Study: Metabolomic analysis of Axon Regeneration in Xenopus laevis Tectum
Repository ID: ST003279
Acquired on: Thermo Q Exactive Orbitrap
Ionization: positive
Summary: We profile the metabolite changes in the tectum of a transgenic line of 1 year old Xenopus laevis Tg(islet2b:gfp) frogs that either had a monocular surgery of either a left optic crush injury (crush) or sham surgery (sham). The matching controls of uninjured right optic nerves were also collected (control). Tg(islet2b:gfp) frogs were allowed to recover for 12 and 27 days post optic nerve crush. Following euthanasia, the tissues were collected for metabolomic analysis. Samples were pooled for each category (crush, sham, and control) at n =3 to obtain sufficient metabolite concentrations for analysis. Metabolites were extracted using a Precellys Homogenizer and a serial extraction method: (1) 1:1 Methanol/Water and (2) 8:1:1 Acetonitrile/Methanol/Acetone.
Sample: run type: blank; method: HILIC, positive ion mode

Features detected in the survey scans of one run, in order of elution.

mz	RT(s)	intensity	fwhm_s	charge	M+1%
560.4134	197	7.9e4	3	-	-
752.5124	197	7.6e4	3	1	43
82.0528	197	7.6e4	3	-	-
268.2105	197	7.2e4	6	-	-
212.1999	197	7.2e4	6	-	-
338.2591	197	6.9e4	13	-	-
347.3120	197	6.7e4	13	-	-
604.4393	197	6.3e4	2	-	-
286.3090	197	6.1e4	6	-	-
371.0904	197	6.1e4	6	1	22
97.0397	197	6.0e4	4	-	-
142.1414	197	5.7e4	6	-	-
284.3191	197	5.6e4	14	-	-
197.2085	197	5.6e4	3	-	-
504.3357	197	5.4e4	3	-	-
183.1615	197	5.4e4	6	-	-
506.3222	197	5.3e4	3	-	-
477.3078	197	4.9e4	4	-	-
326.2158	197	4.9e4	4	-	-
338.2521	197	4.8e4	3	-	-
474.2898	197	4.8e4	4	-	-
550.3482	197	4.8e4	6	-	-
536.3629	197	4.8e4	3	-	-
284.3168	197	4.8e4	4	-	-
387.0852	197	4.7e4	10	-	-
742.4467	197	4.6e4	4	-	-
382.2782	197	4.6e4	3	-	-
648.4654	197	4.4e4	2	-	-
460.2743	197	4.4e4	3	-	-
75.0938	197	4.3e4	3	-	-
655.3986	197	4.3e4	3	-	-
74.0959	200	5.0e4	4	-	-
113.1071	201	3.4e5	4	-	-
69.0452	201	1.5e5	10	-	-
87.0919	204	3.3e5	9	-	-
95.0605	204	3.2e5	12	-	-
81.0450	204	2.8e5	12	-	-
123.0787	204	2.7e5	9	-	-
90.0915	204	7.1e4	11	-	-
82.0528	204	6.3e4	10	-	-
352.1806	206	4.9e5	10	1	23
130.1585	206	4.2e5	9	1	7
111.0915	206	4.1e5	8	-	-
285.2886	206	2.1e5	10	1	19
299.3043	206	1.4e5	10	1	19
193.1327	206	1.3e5	8	-	-
114.1275	206	1.3e5	11	-	-
222.1690	206	9.1e4	13	-	-
251.1841	206	8.9e4	8	1	13
296.2417	206	8.5e4	10	-	-
148.0961	206	7.6e4	8	-	-
97.0397	206	6.1e4	11	-	-
88.0759	206	5.9e4	11	-	-
316.3195	206	5.8e4	10	1	19
230.2467	206	5.1e4	9	-	-
99.0554	206	4.8e4	9	-	-
233.1736	206	4.3e4	8	-	-
167.1535	207	3.6e5	3	1	10
118.1224	207	3.0e5	8	-	-
195.1483	207	3.0e5	8	1	10
282.3142	207	2.8e5	3	1	19
155.1172	207	2.7e5	8	1	8
118.0860	207	2.6e5	4	-	-
217.1036	207	2.6e5	3	1	9
273.1658	207	2.4e5	8	1	12
271.2730	207	1.9e5	10	1	16
208.1170	207	1.8e5	9	-	-
127.1226	207	1.8e5	10	1	6
314.3037	207	1.7e5	10	1	20
153.1380	207	1.7e5	13	-	-
143.1173	207	1.7e5	9	-	-
240.1793	207	1.5e5	10	1	10
203.1745	207	1.4e5	3	1	8
261.1295	207	1.3e5	8	1	12
144.9815	207	1.1e5	4	-	-
215.1244	207	1.0e5	3	-	-
132.1014	207	9.4e4	3	-	-
313.1969	207	9.1e4	9	-	-
116.1068	207	8.9e4	10	-	-
312.2880	207	7.7e4	9	-	-
119.1176	207	7.5e4	3	-	-
195.1218	207	7.3e4	10	-	-
296.2932	207	7.3e4	6	1	21
270.2778	207	7.2e4	10	-	-
210.1326	207	6.9e4	8	-	-
144.1377	207	6.4e4	10	-	-
166.1219	207	6.4e4	10	-	-
255.1554	207	6.3e4	4	-	-
210.1591	207	6.1e4	4	-	-
129.1382	207	5.9e4	8	-	-
183.1615	207	5.1e4	10	-	-
146.9796	207	4.8e4	4	-	-
164.0910	207	4.6e4	9	-	-
173.0777	207	4.5e4	3	-	-
126.1273	207	4.5e4	9	-	-
159.1121	207	4.4e4	10	-	-
196.1435	207	4.3e4	8	-	-
122.0961	207	4.3e4	8	-	-
102.1277	210	5.0e5	11	1	6
123.0788	210	2.6e5	3	-	-
87.1000	210	2.1e5	3	-	-
101.1074	210	1.9e5	3	-	-
103.0947	210	1.4e5	4	-	-
291.2150	210	6.0e4	5	-	-
99.0917	210	5.1e4	9	-	-
141.1380	211	4.8e5	4	-	-
115.1228	211	1.1e5	5	-	-
382.2782	212	4.2e4	6	-	-
372.2576	213	1.2e5	6	1	24
416.2836	213	9.2e4	6	1	30
560.4135	213	7.6e4	5	1	24
460.3096	213	6.7e4	6	1	18
516.3873	213	6.5e4	8	1	31
75.1010	213	5.8e4	7	-	-
472.3612	213	5.3e4	9	1	32
284.3384	215	4.4e4	8	-	-
87.0919	215	4.0e5	3	-	-
95.0605	215	3.3e5	3	1	6
88.1123	215	2.4e5	3	-	-
69.0452	215	1.7e5	3	-	-
79.9900	215	1.6e5	3	-	-
84.0640	215	1.1e5	3	-	-
102.0549	215	9.6e4	3	-	-
142.1414	215	5.2e4	4	-	-
284.3191	215	4.2e4	3	-	-
298.3091	221	4.6e5	4	1	21
300.3247	221	2.3e5	4	1	21
324.1496	221	1.4e5	3	1	25
69.0452	221	1.1e5	3	-	-
118.0860	221	1.0e5	3	-	-
217.1037	221	1.0e5	3	-	-
313.3198	221	8.0e4	4	1	22
261.1297	221	6.6e4	3	-	-
116.1068	221	5.3e4	3	-	-
215.1245	221	4.8e4	3	-	-
97.0761	221	3.7e5	3	-	-
88.1123	221	2.9e5	3	1	6
146.1169	221	2.2e5	3	1	8
158.1533	221	2.1e5	8	-	-
282.3142	221	1.7e5	3	1	17
167.1536	221	1.6e5	3	1	11
257.3020	221	1.2e5	4	-	-
285.2888	221	9.4e4	4	-	-
203.1745	221	5.3e4	3	-	-
87.1000	221	5.1e4	3	-	-
372.2575	221	4.3e4	4	-	-
210.1327	225	5.7e4	7	-	-
125.1070	226	5.0e5	3	-	-
113.1072	226	4.5e5	4	-	-
88.1123	226	4.5e5	2	-	-
87.0919	226	4.0e5	3	-	-
95.0605	226	2.8e5	3	-	-
101.1074	226	1.1e5	3	-	-
99.0918	226	8.8e4	3	-	-
103.0947	226	7.7e4	3	-	-
87.1000	226	6.8e4	3	-	-
88.0759	226	6.0e4	3	-	-
88.1123	229	2.5e5	5	-	-
279.0920	230	4.2e5	4	1	19
141.1380	230	3.9e5	3	-	-
158.1533	230	3.7e5	3	1	9
146.1169	230	3.5e5	4	1	7
352.1807	230	3.1e5	5	1	21
300.3246	230	2.9e5	4	1	18
130.1586	230	2.8e5	6	-	-
129.1018	230	2.7e5	5	1	6
282.3142	230	2.5e5	4	1	21
167.1536	230	2.4e5	4	1	9
155.1172	230	2.2e5	4	1	7
318.2907	230	1.8e5	4	-	-
273.1659	230	1.8e5	4	1	14
143.1173	230	1.8e5	5	1	8
360.3607	230	1.7e5	5	1	25
217.1037	230	1.6e5	4	-	-
195.1484	230	1.6e5	4	1	11
263.0876	230	1.5e5	4	1	15
127.1226	230	1.5e5	5	-	-
210.1327	230	1.4e5	5	-	-
153.1380	230	1.4e5	7	1	9
233.2002	230	1.4e5	4	1	15
285.2887	230	1.3e5	4	1	20
166.1220	230	1.0e5	5	-	-
305.1555	230	1.0e5	4	1	14
353.1437	230	1.0e5	7	1	26
193.1328	230	1.0e5	6	-	-
208.1170	230	9.6e4	6	-	-
313.1970	230	9.2e4	4	1	15
261.1296	230	9.1e4	4	1	12
228.2676	230	8.6e4	4	1	17
203.1745	230	8.5e4	4	-	-
313.3197	230	8.2e4	4	-	-
144.1377	230	7.9e4	5	-	-
116.1068	230	7.6e4	4	-	-
183.1615	230	7.4e4	4	-	-
251.1841	230	6.9e4	5	1	16
346.3086	230	6.6e4	4	1	21
336.2727	230	6.1e4	12	1	19
314.3038	230	6.0e4	5	-	-
196.1436	230	5.8e4	5	-	-
277.1127	230	5.5e4	4	-	-
